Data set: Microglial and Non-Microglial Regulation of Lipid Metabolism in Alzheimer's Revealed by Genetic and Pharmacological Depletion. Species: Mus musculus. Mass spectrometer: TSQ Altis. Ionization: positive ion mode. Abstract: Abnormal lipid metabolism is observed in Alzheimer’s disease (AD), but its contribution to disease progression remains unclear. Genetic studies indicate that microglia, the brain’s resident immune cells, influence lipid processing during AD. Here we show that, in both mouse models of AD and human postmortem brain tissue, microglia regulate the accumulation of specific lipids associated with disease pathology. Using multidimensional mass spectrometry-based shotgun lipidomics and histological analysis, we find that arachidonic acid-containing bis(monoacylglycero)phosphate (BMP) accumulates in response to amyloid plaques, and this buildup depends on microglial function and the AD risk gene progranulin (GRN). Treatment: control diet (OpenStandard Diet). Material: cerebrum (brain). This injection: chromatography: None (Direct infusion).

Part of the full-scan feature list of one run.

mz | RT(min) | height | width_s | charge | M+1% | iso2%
534.5 | 0.39 | 7.1e3 | 5 | - | - | -
544.0 | 0.41 | 2.1e4 | 14 | - | - | -
574.9 | 0.41 | 1.3e4 | 11 | - | - | -
527.3 | 0.41 | 1.2e4 | 9 | - | - | -
463.1 | 0.42 | 2.3e4 | 5 | - | - | -
553.7 | 0.42 | 1.8e4 | 5 | - | - | -
536.0 | 0.42 | 1.5e4 | 5 | - | - | -
482.6 | 0.42 | 1.5e4 | 5 | - | - | -
565.3 | 0.44 | 3.3e4 | 10 | - | - | -
558.2 | 0.44 | 1.8e4 | 13 | - | - | -
516.2 | 0.44 | 1.6e4 | 5 | - | - | -
534.2 | 0.44 | 1.1e4 | 6 | - | - | -
506.1 | 0.45 | 5.4e4 | 5 | - | - | -
505.2 | 0.45 | 3.2e4 | 5 | - | - | -
531.4 | 0.45 | 1.8e4 | 5 | - | - | -
493.4 | 0.45 | 1.6e4 | 8 | - | - | -
452.4 | 0.45 | 1.2e4 | 7 | - | - | -
568.1 | 0.45 | 8.1e3 | 12 | - | - | -
595.3 | 0.47 | 1.4e5 | 5 | 1 | 24 | 9
589.6 | 0.47 | 5.9e4 | 4 | - | - | -
590.4 | 0.47 | 5.3e4 | 5 | - | - | -
591.1 | 0.47 | 4.8e4 | 6 | - | - | -
599.2 | 0.47 | 4.3e4 | 5 | - | - | -
598.2 | 0.47 | 2.4e4 | 5 | - | - | -
586.5 | 0.47 | 2.2e4 | 8 | - | - | -
489.7 | 0.47 | 1.6e4 | 5 | - | - | -
470.1 | 0.47 | 1.0e4 | 6 | - | - | -
157.0 | 0.48 | 1.3e6 | 4 | - | - | -
217.0 | 0.48 | 1.2e6 | 4 | - | - | -
213.1 | 0.48 | 1.2e6 | 4 | 1 | 7 | -
239.1 | 0.48 | 8.4e5 | 4 | 1 | 8 | -
173.0 | 0.48 | 8.0e5 | 4 | - | - | -
233.0 | 0.48 | 7.1e5 | 4 | 1 | 10 | 29
171.0 | 0.48 | 5.7e5 | 4 | 1 | 6 | -
174.1 | 0.48 | 5.6e5 | 4 | - | - | -
199.0 | 0.48 | 5.5e5 | 5 | - | - | -
155.0 | 0.48 | 4.3e5 | 4 | - | - | -
169.0 | 0.48 | 4.1e5 | 4 | 1 | 8 | -
187.0 | 0.48 | 3.9e5 | 4 | - | - | -
183.0 | 0.48 | 3.5e5 | 4 | - | - | -
209.0 | 0.48 | 3.4e5 | 4 | - | - | -
197.0 | 0.48 | 3.4e5 | 4 | - | - | -
223.1 | 0.48 | 3.2e5 | 4 | - | - | -
175.0 | 0.48 | 2.8e5 | 4 | - | - | -
163.0 | 0.48 | 2.7e5 | 4 | - | - | -
210.0 | 0.48 | 2.5e5 | 4 | - | - | -
211.1 | 0.48 | 2.4e5 | 4 | - | - | -
201.0 | 0.48 | 2.3e5 | 4 | 1 | 10 | -
227.0 | 0.48 | 2.2e5 | 4 | - | - | -
164.1 | 0.48 | 2.1e5 | 4 | - | - | -
225.0 | 0.48 | 2.1e5 | 4 | - | - | -
251.0 | 0.48 | 2.1e5 | 4 | 1 | 18 | -
166.9 | 0.48 | 1.9e5 | 4 | - | - | -
181.0 | 0.48 | 1.8e5 | 4 | - | - | -
265.0 | 0.48 | 1.8e5 | 4 | - | - | -
226.0 | 0.48 | 1.7e5 | 4 | - | - | -
193.0 | 0.48 | 1.7e5 | 4 | - | - | -
237.0 | 0.48 | 1.6e5 | 4 | 1 | 19 | -
161.0 | 0.48 | 1.6e5 | 4 | - | - | -
205.0 | 0.48 | 1.6e5 | 4 | 1 | 20 | -
194.0 | 0.48 | 1.5e5 | 4 | - | - | -
207.0 | 0.48 | 1.5e5 | 4 | 1 | 18 | -
177.0 | 0.48 | 1.3e5 | 4 | - | - | -
179.1 | 0.48 | 1.2e5 | 4 | - | - | -
153.0 | 0.48 | 9.3e4 | 4 | - | - | -
219.0 | 0.48 | 8.8e4 | 4 | 1 | 23 | -
151.0 | 0.48 | 8.7e4 | 4 | - | - | -
212.1 | 0.48 | 8.2e4 | 4 | - | - | -
189.0 | 0.48 | 7.8e4 | 4 | - | - | -
255.0 | 0.48 | 7.5e4 | 4 | - | - | -
266.0 | 0.48 | 6.6e4 | 4 | - | - | -
232.2 | 0.48 | 4.9e4 | 4 | - | - | -
192.0 | 0.48 | 4.3e4 | 4 | - | - | -
270.1 | 0.48 | 3.0e4 | 4 | - | - | -
166.0 | 0.48 | 3.0e4 | 4 | - | - | -
248.2 | 0.48 | 2.8e4 | 4 | - | - | -
216.0 | 0.48 | 2.7e4 | 4 | - | - | -
278.1 | 0.48 | 2.0e4 | 18 | - | - | -
476.3 | 0.48 | 1.7e4 | 4 | - | - | -
460.4 | 0.48 | 1.4e4 | 11 | - | - | -
160.0 | 0.48 | 1.3e4 | 5 | - | - | -
